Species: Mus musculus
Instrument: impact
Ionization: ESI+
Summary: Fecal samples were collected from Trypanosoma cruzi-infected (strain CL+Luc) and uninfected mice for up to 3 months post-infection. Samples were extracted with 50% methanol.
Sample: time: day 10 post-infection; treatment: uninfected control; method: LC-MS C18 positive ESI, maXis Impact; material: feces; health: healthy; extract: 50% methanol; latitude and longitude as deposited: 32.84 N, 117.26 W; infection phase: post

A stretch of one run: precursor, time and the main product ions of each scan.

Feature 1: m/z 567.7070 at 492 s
115.082 7; 117.095 8; 133.092 9; 135.121 7; 145.091 31; 161.136 9; 167.146 7; 217.197 16; 235.207 14; 245.227 8; 253.220 25; 263.241 18; 281.248 10; 389.259 7; 447.301 8; 565.445 14; 566.027 8; 567.702 100

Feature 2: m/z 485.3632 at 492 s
483.381 11; 485.363 100

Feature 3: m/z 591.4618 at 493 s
293.211 12; 294.214 2; 321.244 14; 322.246 3; 554.365 3; 554.872 2; 567.365 1; 568.034 1; 588.551 1; 589.339 1; 591.462 100

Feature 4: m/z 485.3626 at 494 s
483.379 10; 485.363 100

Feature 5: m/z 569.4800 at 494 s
95.091 22; 97.107 25; 109.106 33; 111.121 30; 121.106 24; 133.105 24; 135.121 55; 151.118 23; 153.134 23; 165.133 26; 217.199 61; 235.210 67; 245.230 30; 253.220 100; 263.240 49; 281.250 64; 567.368 33; 567.709 30

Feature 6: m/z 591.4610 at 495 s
99.089 1; 117.096 1; 293.214 13; 294.214 2; 321.242 12; 322.246 2; 554.381 3; 554.876 2; 588.560 2; 589.877 1; 591.462 100

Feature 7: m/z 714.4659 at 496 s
117.096 4; 157.109 2; 157.128 2; 175.137 6; 186.129 4; 233.180 3; 331.213 2; 389.253 2; 419.229 4; 447.295 3; 505.336 3; 535.313 2; 593.353 3; 651.389 2; 652.399 2; 709.433 3; 710.443 2; 714.466 100

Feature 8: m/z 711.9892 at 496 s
99.087 45; 103.045 47; 117.097 100; 157.107 40; 175.138 67; 186.127 52; 313.201 38; 361.191 37; 389.257 29; 419.230 34; 447.294 41; 477.266 38; 535.304 45; 593.351 33; 651.397 49; 652.393 30; 708.476 40; 709.435 85

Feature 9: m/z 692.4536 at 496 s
99.086 2; 103.045 3; 117.095 6; 157.107 3; 157.129 2; 161.083 2; 175.137 3; 186.127 3; 233.178 2; 255.160 2; 313.200 2; 375.197 2; 389.257 2; 433.240 2; 505.335 2; 549.326 2; 665.405 3; 692.454 100

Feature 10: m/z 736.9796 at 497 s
115.082 3; 117.096 13; 157.105 3; 157.128 3; 175.137 7; 233.178 6; 313.203 4; 337.275 4; 347.167 4; 389.253 6; 405.218 3; 447.292 3; 505.331 3; 521.298 3; 695.418 5; 707.473 3; 735.454 5; 736.981 100

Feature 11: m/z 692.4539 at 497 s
99.085 2; 117.096 5; 157.106 2; 157.126 2; 175.136 4; 186.130 2; 317.159 2; 331.213 2; 375.201 2; 389.256 3; 433.244 3; 447.298 2; 491.281 3; 549.324 2; 607.377 2; 663.451 2; 665.410 2; 692.452 100

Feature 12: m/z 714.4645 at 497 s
87.051 2; 103.044 2; 117.096 6; 157.111 2; 157.124 2; 175.136 5; 186.128 3; 233.178 2; 308.295 3; 361.183 2; 389.251 3; 419.228 3; 447.301 4; 477.268 3; 593.358 3; 651.396 3; 709.437 2; 714.466 100

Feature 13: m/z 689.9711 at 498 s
103.044 63; 117.097 83; 157.108 50; 157.129 49; 175.136 100; 233.184 45; 313.204 33; 375.201 56; 389.253 74; 447.293 40; 491.281 60; 505.342 33; 549.326 52; 607.367 31; 663.452 35; 663.955 34; 665.406 44; 686.456 38

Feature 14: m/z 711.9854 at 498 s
103.043 38; 115.081 38; 117.096 93; 137.112 35; 175.137 69; 186.127 39; 233.178 56; 361.187 44; 371.247 39; 389.255 34; 447.296 59; 535.307 65; 593.346 50; 708.476 100; 708.797 59; 708.992 60; 709.122 49; 709.454 52

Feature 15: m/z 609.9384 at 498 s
115.081 17; 117.096 100; 157.128 23; 175.139 48; 291.221 22; 303.230 24; 313.199 61; 331.210 31; 389.252 51; 390.264 18; 447.296 74; 448.297 18; 505.336 37; 545.367 19; 563.375 36; 564.383 28; 606.389 40; 606.719 39

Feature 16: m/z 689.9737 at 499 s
99.085 41; 103.046 56; 115.080 30; 117.097 100; 175.138 75; 233.180 38; 313.204 47; 389.255 36; 433.240 32; 447.291 35; 491.283 33; 505.337 44; 549.326 26; 563.383 31; 607.378 41; 630.754 27; 665.405 34; 686.452 28

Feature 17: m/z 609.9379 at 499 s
115.078 21; 117.095 100; 175.137 54; 233.177 38; 255.158 26; 273.166 20; 303.236 23; 313.199 33; 321.245 20; 327.187 31; 331.214 25; 355.217 35; 389.254 70; 447.297 78; 505.336 62; 563.381 20; 606.383 28; 607.058 24

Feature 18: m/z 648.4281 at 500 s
115.082 5; 117.098 7; 131.074 13; 161.126 5; 175.136 8; 403.238 9; 590.735 13; 591.058 6; 612.416 32; 612.918 26; 613.428 10; 645.081 6; 645.415 16; 645.479 10; 645.759 11; 646.084 6; 646.446 8; 648.428 100

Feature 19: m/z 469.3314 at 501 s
187.042 100; 188.043 14; 205.056 7; 469.332 27

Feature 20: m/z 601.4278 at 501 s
117.096 100; 133.091 27; 157.129 23; 175.137 65; 313.200 53; 331.214 31; 371.233 21; 389.255 73; 445.282 22; 447.299 47; 505.335 40; 513.318 28; 542.844 23; 563.378 34; 597.348 34; 599.036 22; 599.397 27; 599.685 28

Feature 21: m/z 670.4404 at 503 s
99.088 2; 117.061 3; 117.097 4; 175.138 4; 233.180 3; 331.210 2; 389.217 3; 389.256 3; 390.218 2; 447.253 2; 447.293 3; 505.298 2; 563.341 3; 621.386 3; 641.436 5; 641.943 3; 642.444 2; 670.439 100

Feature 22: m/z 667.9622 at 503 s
99.086 29; 115.082 53; 117.059 45; 117.098 88; 157.107 35; 175.136 98; 389.257 34; 447.259 52; 505.302 49; 563.330 30; 621.381 34; 641.436 47; 641.935 34; 664.454 27; 664.762 100; 665.099 86; 665.429 65; 665.482 29

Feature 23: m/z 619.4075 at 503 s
117.096 9; 157.127 4; 186.126 4; 327.180 4; 389.253 5; 447.296 5; 540.006 6; 583.396 45; 583.897 31; 584.399 14; 616.066 25; 616.343 5; 616.401 42; 616.737 22; 617.063 8; 617.413 8; 619.406 100

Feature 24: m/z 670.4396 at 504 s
117.057 2; 117.095 5; 157.110 2; 175.137 5; 233.179 3; 313.200 2; 331.213 2; 389.218 5; 389.254 3; 447.259 3; 447.291 4; 505.302 4; 563.337 2; 621.413 2; 641.437 3; 641.941 2; 642.434 2; 670.440 100

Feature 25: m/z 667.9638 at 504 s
115.079 15; 117.058 16; 117.096 45; 175.107 15; 175.137 36; 186.128 15; 389.219 23; 389.254 19; 447.292 16; 505.306 24; 621.381 19; 641.442 30; 641.941 26; 664.447 23; 664.765 93; 665.098 100; 665.430 61; 665.769 24

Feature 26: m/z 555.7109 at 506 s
73.053 13; 117.095 16; 207.038 12; 223.068 100; 225.046 38; 226.047 13; 267.003 10; 281.055 16; 285.011 35; 299.065 78; 300.064 9; 313.202 8; 355.072 97; 356.074 29; 357.073 20; 371.105 19; 389.251 9; 505.330 12

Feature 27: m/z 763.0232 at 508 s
99.087 28; 103.044 48; 117.097 95; 157.127 49; 175.137 100; 186.128 52; 233.179 53; 313.200 34; 389.256 42; 405.213 31; 447.296 30; 463.254 40; 505.332 43; 521.291 28; 695.417 35; 753.454 31; 759.519 60; 760.012 30

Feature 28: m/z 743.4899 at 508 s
99.086 3; 103.044 3; 108.091 3; 117.095 7; 157.126 3; 175.138 6; 186.130 4; 233.181 3; 331.214 3; 389.252 3; 419.228 2; 447.299 3; 477.274 2; 505.338 3; 535.311 3; 593.354 3; 651.401 4; 743.487 100

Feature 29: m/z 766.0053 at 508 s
99.086 2; 103.044 3; 117.097 8; 157.109 3; 157.128 3; 175.138 10; 186.129 4; 233.178 4; 313.205 2; 347.171 3; 389.255 5; 405.211 4; 447.296 4; 463.253 2; 637.371 3; 695.418 4; 753.457 3; 766.002 100

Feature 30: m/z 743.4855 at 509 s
103.044 2; 117.096 7; 157.107 5; 157.127 3; 175.137 7; 186.127 3; 233.181 3; 313.200 2; 389.251 3; 419.226 3; 447.296 3; 477.266 3; 535.306 2; 593.350 3; 651.388 4; 709.442 3; 710.434 2; 743.486 100

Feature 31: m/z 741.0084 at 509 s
99.086 31; 103.045 30; 108.090 23; 115.081 24; 117.097 100; 157.111 31; 175.137 55; 186.128 29; 233.179 37; 331.208 22; 389.252 33; 419.228 18; 447.291 24; 477.270 27; 535.305 22; 593.361 20; 709.441 28; 737.493 21

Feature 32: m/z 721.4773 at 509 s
99.087 2; 103.043 2; 117.096 6; 157.106 2; 161.088 2; 175.137 5; 186.129 4; 233.177 3; 331.208 2; 375.206 2; 389.257 3; 433.243 3; 447.298 3; 549.323 3; 607.373 3; 665.404 2; 718.453 2; 721.472 100

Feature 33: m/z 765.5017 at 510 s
99.087 4; 103.044 3; 108.090 3; 115.077 3; 117.096 10; 157.125 2; 175.138 7; 186.131 2; 233.180 3; 331.217 3; 389.253 5; 405.208 3; 447.295 5; 463.251 2; 579.339 4; 695.407 3; 753.469 3; 765.498 100

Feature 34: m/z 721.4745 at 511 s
103.043 3; 115.079 2; 117.096 9; 157.106 3; 175.137 5; 186.129 3; 233.179 2; 313.204 2; 375.198 2; 389.251 2; 433.242 2; 447.300 2; 491.285 3; 549.326 3; 563.380 2; 607.372 2; 665.406 2; 721.471 100

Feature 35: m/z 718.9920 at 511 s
87.050 35; 103.045 43; 115.080 31; 117.095 100; 157.125 56; 161.087 27; 175.139 52; 186.126 31; 233.179 69; 313.197 34; 375.203 30; 389.250 62; 433.245 30; 447.292 45; 505.333 29; 549.329 30; 607.367 36; 665.406 65

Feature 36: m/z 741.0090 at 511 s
115.081 20; 117.096 83; 137.113 21; 157.127 25; 175.137 100; 186.128 39; 233.177 38; 389.251 35; 419.223 29; 447.294 39; 477.264 20; 535.315 25; 651.395 38; 709.443 38; 714.485 25; 737.498 77; 737.998 34; 738.508 23

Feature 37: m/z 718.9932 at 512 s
103.043 42; 117.096 75; 157.108 43; 157.128 53; 175.137 100; 186.129 33; 233.177 52; 313.200 31; 331.213 36; 375.208 49; 389.252 51; 433.248 32; 447.290 53; 491.285 34; 505.332 32; 607.364 30; 665.407 45; 715.485 56

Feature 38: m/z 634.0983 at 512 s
115.081 30; 117.096 100; 133.091 25; 157.125 28; 175.136 32; 233.176 40; 313.201 47; 327.232 35; 331.213 43; 371.237 34; 389.254 74; 390.255 26; 447.299 60; 448.305 34; 505.337 75; 506.330 29; 563.384 35; 631.460 29

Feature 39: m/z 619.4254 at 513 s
87.049 39; 89.067 39; 99.087 40; 117.096 100; 133.091 33; 157.108 27; 157.129 31; 177.119 28; 371.241 25; 389.261 28; 447.294 64; 505.342 37; 539.313 24; 563.373 34; 597.345 36; 600.377 26; 616.394 25; 617.481 39

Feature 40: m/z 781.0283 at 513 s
99.088 5; 117.098 11; 157.108 5; 157.126 5; 175.137 8; 186.130 6; 233.177 6; 313.206 3; 389.255 5; 435.257 3; 447.296 5; 551.341 5; 563.380 6; 609.382 6; 725.461 7; 726.464 4; 779.504 11; 781.023 100

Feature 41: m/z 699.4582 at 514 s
87.052 3; 115.080 3; 117.061 3; 117.096 9; 133.090 3; 175.104 3; 175.138 7; 233.178 4; 389.220 4; 389.253 4; 447.290 5; 505.304 6; 506.311 3; 621.382 5; 640.096 3; 670.970 3; 679.423 4; 699.460 100

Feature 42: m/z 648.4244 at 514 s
89.066 4; 115.082 5; 117.097 6; 175.138 5; 313.201 4; 337.240 4; 389.252 7; 447.292 10; 461.278 4; 612.416 30; 612.920 14; 613.417 7; 644.753 3; 645.086 8; 645.407 8; 645.745 3; 646.069 6; 648.427 100

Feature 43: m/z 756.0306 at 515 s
87.051 27; 117.096 100; 133.090 26; 157.106 27; 157.127 43; 175.136 94; 177.118 43; 186.128 47; 233.180 48; 389.255 48; 391.233 29; 447.300 53; 505.336 36; 507.312 27; 623.399 44; 739.489 58; 753.467 28; 754.487 37

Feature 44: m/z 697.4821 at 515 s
99.085 29; 115.080 27; 117.061 21; 117.095 100; 133.090 31; 157.127 46; 175.138 73; 233.179 55; 313.200 22; 389.221 40; 389.249 35; 447.261 48; 447.301 31; 505.314 34; 563.346 33; 621.405 38; 670.458 47; 679.426 22

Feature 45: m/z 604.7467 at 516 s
89.065 70; 115.079 70; 117.096 90; 133.092 59; 144.083 43; 175.137 74; 233.181 48; 331.213 99; 339.226 46; 371.236 63; 389.253 84; 433.259 100; 437.236 59; 447.298 82; 520.328 45; 553.328 80; 563.376 69; 564.386 44

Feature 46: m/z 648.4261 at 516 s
117.094 10; 131.074 5; 149.137 4; 157.130 5; 175.139 9; 233.181 7; 313.202 6; 447.294 7; 505.328 5; 612.411 32; 612.916 15; 613.424 13; 644.748 10; 645.078 30; 645.417 17; 645.747 9; 646.082 10; 648.427 100

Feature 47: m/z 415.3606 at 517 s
123.086 4; 151.080 100; 152.085 12; 177.097 5; 191.111 18; 192.116 3; 205.128 3

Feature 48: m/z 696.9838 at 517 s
115.082 37; 117.096 99; 157.111 48; 157.127 63; 175.138 69; 233.179 80; 331.214 49; 389.217 49; 389.251 54; 447.254 64; 447.291 64; 505.300 44; 563.345 47; 621.378 52; 670.454 52; 670.956 44; 679.428 57; 693.472 100

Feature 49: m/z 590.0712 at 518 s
103.043 15; 117.095 32; 133.091 23; 157.127 22; 175.138 36; 186.128 14; 255.161 15; 331.214 23; 389.257 26; 393.212 30; 447.295 44; 451.250 16; 469.289 17; 505.331 28; 509.294 20; 567.337 17; 587.549 100; 588.553 32

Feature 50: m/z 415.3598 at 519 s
123.086 4; 151.080 100; 152.083 11; 173.099 2; 177.094 8; 191.112 27; 192.111 4; 205.127 5; 291.164 2

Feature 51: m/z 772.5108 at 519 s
87.049 3; 99.085 2; 117.096 5; 157.109 3; 157.128 5; 175.139 5; 186.130 4; 233.176 4; 313.202 4; 389.255 4; 419.231 3; 447.300 3; 477.265 2; 505.337 3; 563.375 3; 651.396 3; 709.432 2; 772.509 100

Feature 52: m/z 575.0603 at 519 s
117.097 100; 157.123 21; 175.138 50; 186.129 23; 331.214 21; 349.181 33; 371.244 37; 389.250 92; 390.261 25; 407.228 28; 418.760 23; 447.294 70; 448.301 23; 505.335 54; 523.319 42; 557.459 22; 563.377 57; 573.430 20

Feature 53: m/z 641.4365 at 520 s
89.065 7; 115.081 6; 117.096 13; 133.092 8; 233.180 8; 313.203 8; 363.147 7; 389.249 8; 447.295 11; 448.291 6; 505.328 8; 563.381 7; 580.725 14; 581.060 11; 621.399 6; 639.411 6; 639.732 8; 641.436 100

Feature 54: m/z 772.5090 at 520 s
117.095 7; 157.105 3; 157.126 3; 175.136 5; 186.129 3; 215.149 2; 233.177 4; 313.200 3; 389.252 3; 419.229 3; 447.294 4; 477.267 2; 505.330 3; 651.392 5; 709.444 4; 767.479 3; 768.486 3; 772.506 100

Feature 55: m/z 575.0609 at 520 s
99.085 42; 117.094 100; 175.150 43; 313.201 66; 331.202 51; 349.181 73; 371.243 55; 389.249 95; 390.254 67; 407.224 42; 418.253 41; 447.289 83; 476.303 44; 505.331 99; 563.373 73; 564.376 42; 573.359 52; 573.446 67

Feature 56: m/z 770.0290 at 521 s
99.086 26; 103.044 31; 115.081 39; 117.095 99; 157.113 34; 175.138 100; 186.127 40; 233.179 45; 389.255 42; 419.226 34; 447.298 35; 477.268 34; 505.332 31; 535.312 32; 709.440 38; 710.441 26; 767.481 62; 768.481 30

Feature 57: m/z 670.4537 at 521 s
99.085 3; 117.094 6; 133.093 3; 175.138 5; 186.129 3; 233.179 2; 331.206 3; 371.239 3; 389.252 5; 447.298 5; 505.332 5; 563.379 4; 610.071 5; 610.404 6; 610.746 3; 621.412 4; 667.423 4; 670.457 100

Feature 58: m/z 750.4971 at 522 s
103.044 3; 117.095 3; 175.138 6; 186.128 3; 313.200 2; 375.206 3; 389.249 3; 433.241 3; 447.297 3; 505.335 3; 607.366 3; 665.410 3; 723.454 4; 747.487 9; 747.822 10; 748.153 7; 748.492 6; 750.494 100

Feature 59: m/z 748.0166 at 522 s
87.051 26; 103.044 29; 117.097 100; 157.107 26; 157.126 24; 175.137 82; 186.130 46; 233.177 38; 371.243 25; 375.202 23; 389.254 57; 447.295 35; 491.279 27; 505.337 30; 549.328 32; 563.382 23; 607.367 27; 665.418 26

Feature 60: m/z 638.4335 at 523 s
89.066 46; 99.087 38; 115.080 45; 117.096 84; 133.092 100; 166.095 25; 175.136 74; 233.183 41; 331.215 51; 363.206 25; 389.251 56; 397.228 26; 435.261 33; 447.293 79; 505.333 38; 519.332 26; 635.408 31; 635.747 50

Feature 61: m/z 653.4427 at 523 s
117.095 100; 133.091 30; 157.126 32; 175.136 75; 188.110 26; 233.180 31; 254.147 30; 389.254 62; 447.296 43; 448.292 30; 505.334 26; 525.296 27; 595.406 48; 621.409 33; 641.376 29; 650.069 25; 650.424 51; 651.420 26

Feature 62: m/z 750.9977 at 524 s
103.045 4; 117.097 8; 157.110 5; 157.126 3; 175.137 6; 186.130 3; 233.181 3; 389.253 4; 433.241 3; 447.295 4; 491.284 4; 549.327 3; 723.446 5; 747.492 8; 747.818 10; 748.154 10; 748.491 3; 750.996 100

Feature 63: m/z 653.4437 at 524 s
87.050 28; 115.079 28; 117.096 100; 133.091 29; 144.082 52; 157.127 49; 175.137 65; 371.240 25; 389.256 32; 447.294 50; 448.281 24; 505.341 52; 563.373 44; 583.337 37; 621.404 22; 641.380 25; 650.081 22; 651.405 28

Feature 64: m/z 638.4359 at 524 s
87.050 47; 89.065 39; 99.085 44; 117.096 100; 133.090 96; 157.110 56; 175.136 96; 177.113 42; 389.254 54; 390.259 36; 447.294 79; 481.268 65; 505.337 73; 542.336 57; 563.374 57; 597.347 49; 621.415 65; 635.415 54

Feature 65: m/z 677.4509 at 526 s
87.051 4; 99.085 6; 115.083 6; 117.096 14; 131.075 4; 157.127 6; 175.133 6; 331.210 6; 389.256 5; 447.293 7; 461.268 4; 505.323 5; 621.411 5; 635.409 5; 641.437 24; 641.937 17; 642.437 9; 677.450 100

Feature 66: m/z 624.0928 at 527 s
117.096 46; 157.128 21; 166.096 19; 175.135 32; 233.179 22; 313.200 19; 331.212 29; 389.253 62; 404.250 18; 433.263 27; 437.238 26; 447.294 38; 505.331 31; 553.321 17; 563.383 39; 611.365 35; 621.422 34; 622.028 100

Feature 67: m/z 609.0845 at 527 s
87.051 34; 115.080 38; 117.097 100; 133.089 44; 157.127 31; 175.137 96; 233.179 40; 313.202 48; 331.214 51; 375.236 39; 389.251 66; 393.210 38; 447.296 93; 505.336 83; 506.340 35; 563.379 58; 606.057 48; 606.397 33

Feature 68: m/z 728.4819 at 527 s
117.061 2; 117.097 7; 157.108 2; 157.127 3; 175.138 4; 186.129 3; 331.215 2; 389.218 2; 389.256 4; 447.259 3; 447.295 2; 505.306 3; 563.357 3; 679.426 3; 699.482 2; 699.985 2; 703.794 2; 728.482 100

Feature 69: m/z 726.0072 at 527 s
115.080 36; 117.060 35; 117.096 100; 157.128 31; 175.137 94; 186.129 31; 233.178 48; 389.254 59; 447.290 51; 505.300 43; 505.332 44; 563.347 39; 621.388 40; 679.440 31; 699.485 32; 703.458 29; 722.479 29; 722.795 29

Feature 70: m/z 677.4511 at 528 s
99.087 7; 115.081 6; 117.097 10; 133.092 11; 175.136 17; 233.178 5; 389.259 7; 447.301 8; 619.423 6; 641.438 25; 641.937 19; 642.432 9; 674.104 28; 674.446 61; 674.781 39; 675.113 28; 675.452 15; 677.445 100

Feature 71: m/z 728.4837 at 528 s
99.087 3; 115.081 3; 117.097 7; 175.138 4; 186.111 2; 186.128 2; 233.177 2; 389.221 3; 389.254 4; 447.262 2; 447.297 4; 505.299 2; 505.333 3; 563.367 3; 621.387 3; 679.427 3; 699.477 3; 728.484 100

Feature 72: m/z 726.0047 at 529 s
117.060 34; 117.097 100; 157.128 36; 175.138 71; 186.128 25; 233.178 33; 389.216 40; 389.255 39; 447.261 39; 447.301 46; 505.338 36; 563.350 29; 621.384 25; 679.427 33; 699.484 34; 699.991 27; 703.798 22; 722.492 32

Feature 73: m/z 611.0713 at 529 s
117.096 12; 133.092 5; 175.138 10; 313.203 6; 353.209 5; 371.243 5; 389.253 15; 393.210 9; 440.269 5; 447.298 11; 451.251 6; 498.309 6; 505.338 13; 506.334 5; 509.295 5; 563.389 6; 567.339 8; 611.070 100

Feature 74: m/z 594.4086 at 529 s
89.066 40; 115.080 30; 117.096 100; 133.090 39; 175.137 81; 255.159 30; 313.201 35; 331.217 30; 349.188 44; 371.240 59; 389.249 84; 407.227 36; 447.289 96; 505.331 74; 534.340 35; 563.371 65; 581.345 44; 591.387 46
